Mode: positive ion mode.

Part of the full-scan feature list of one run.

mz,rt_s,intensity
105.963,969,9.1e0
636.647,969,3.4e1
565.549,969,2.6e1
512.524,969,2.6e1
406.333,969,2.5e1
687.666,969,2.2e1
694.700,969,1.6e1
110.019,969,1.4e1
102.091,969,1.3e1
319.305,970,3.1e1
720.710,970,1.2e1
100.012,970,1.2e1
142.097,970,8.1e0
609.613,970,2.9e1
553.553,970,1.7e1
568.584,971,3.9e1
143.964,971,3.6e1
413.284,971,2.1e1
628.590,971,2.1e1
563.529,971,1.7e1
546.508,971,1.7e1
136.030,971,1.4e1
229.140,971,9.9e0
662.656,972,3.5e1
570.598,972,1.9e1
673.647,972,1.6e1
141.991,972,1.5e1
541.558,972,1.3e1
157.086,972,1.0e1
399.309,972,1.0e1
593.580,972,3.0e1
640.595,972,2.3e1
927.262,973,1.8e1
601.562,973,1.6e1
533.494,973,1.4e1
115.966,973,9.1e0
493.452,973,6.1e0
600.565,973,1.7e1
141.961,973,1.7e1
284.302,973,1.1e1
530.483,973,8.1e0
564.557,974,3.6e1
617.573,974,2.6e1
586.547,974,2.1e1
185.111,974,9.1e0
259.164,974,7.4e0
656.630,974,2.1e1
124.086,974,1.1e1
157.089,975,1.1e1
184.991,975,3.7e1
609.612,975,2.7e1
644.610,975,2.4e1
560.528,975,2.1e1
642.215,975,1.9e1
928.246,975,1.0e1
663.457,975,1.0e1
629.181,976,9.1e0
610.638,976,2.7e1
699.630,976,1.8e1
675.666,976,1.4e1
105.956,976,1.3e1
559.503,976,1.2e1
781.709,976,4.1e0
608.603,977,3.8e1
102.132,977,3.0e1
660.639,977,2.7e1
650.670,977,2.6e1
141.002,977,1.8e1
113.019,977,1.2e1
550.540,978,3.6e1
617.584,978,1.9e1
656.588,978,1.8e1
539.527,978,1.8e1
525.528,978,1.7e1
215.129,978,1.5e1
479.433,978,6.1e0
634.628,978,3.5e1
647.626,978,3.1e1
637.646,978,2.8e1
186.985,978,1.5e1
145.956,978,1.3e1
142.991,978,1.1e1
544.495,978,1.0e1
648.642,979,3.7e1
605.582,979,2.9e1
182.197,979,2.1e1
339.348,979,1.9e1
532.491,979,1.7e1
653.574,979,1.3e1
507.461,979,9.5e0
492.467,979,7.6e0
624.625,979,3.5e1
582.594,979,3.3e1
540.541,979,2.9e1
621.616,979,2.3e1
508.490,979,2.0e1
670.647,979,1.6e1
149.930,979,1.3e1
245.884,979,1.1e1
315.196,979,7.1e0
478.452,979,7.1e0
595.601,980,2.7e1
541.552,980,1.3e1
735.732,980,1.0e1
602.573,981,3.0e1
143.964,981,2.6e1
633.623,981,2.6e1
675.645,981,1.7e1
112.091,981,1.6e1
653.591,981,1.5e1
171.159,981,1.0e1
110.019,981,5.1e0
658.623,981,2.6e1
136.026,981,1.5e1
498.500,981,1.4e1
100.013,981,7.1e0
574.535,982,2.5e1
548.515,982,2.2e1
561.516,982,1.7e1
642.580,982,1.6e1
384.356,982,1.0e1
741.707,982,6.1e0
605.575,982,2.9e1
565.563,982,2.6e1
549.502,982,2.0e1
391.290,982,1.3e1
573.512,982,1.1e1
157.080,982,9.1e0
554.569,983,3.8e1
575.540,983,2.4e1
556.593,983,1.6e1
544.485,983,1.0e1
609.611,983,2.4e1
406.336,983,2.3e1
182.193,983,2.1e1
223.993,983,1.2e1
578.572,984,3.5e1
611.181,984,3.3e1
534.504,984,2.5e1
586.534,984,1.8e1
928.229,984,6.1e0
626.537,984,6.1e0
622.632,984,3.9e1
619.608,984,2.9e1
143.960,984,2.8e1
273.173,984,2.6e1
631.592,984,2.5e1
657.600,984,2.1e1
512.526,984,1.7e1
509.483,984,1.2e1
653.661,984,1.1e1
618.599,985,3.5e1
607.600,985,2.7e1
638.233,985,1.9e1
217.109,985,1.7e1
677.686,985,1.2e1
173.085,985,6.7e0
590.563,985,3.9e1
523.501,985,1.6e1
438.391,985,8.9e0
616.582,986,2.3e1
674.642,986,2.1e1
565.548,986,2.1e1
624.209,986,2.0e1
661.644,986,1.9e1
664.683,986,1.7e1
140.999,986,1.7e1
495.464,986,8.1e0
620.620,986,3.7e1
548.523,986,2.5e1
637.637,986,2.1e1
684.647,986,1.4e1
630.599,987,2.7e1
139.994,987,2.6e1
612.565,987,2.2e1
391.294,987,1.8e1
662.669,987,2.8e1
406.323,987,2.1e1
652.682,987,1.9e1
157.087,987,1.3e1
523.491,987,1.1e1
100.077,987,6.1e0
626.644,988,1.6e1
182.966,988,1.5e1
506.471,988,1.4e1
613.184,988,1.4e1
147.939,988,1.1e1
113.015,988,1.0e1
550.528,988,2.5e1
576.559,988,2.2e1
399.321,988,1.8e1
136.027,988,1.8e1
273.171,989,2.8e1
539.532,989,2.1e1
612.188,989,1.8e1
715.607,989,1.5e1
636.650,989,3.1e1
617.582,989,2.4e1
589.528,989,2.2e1
100.509,989,2.0e1
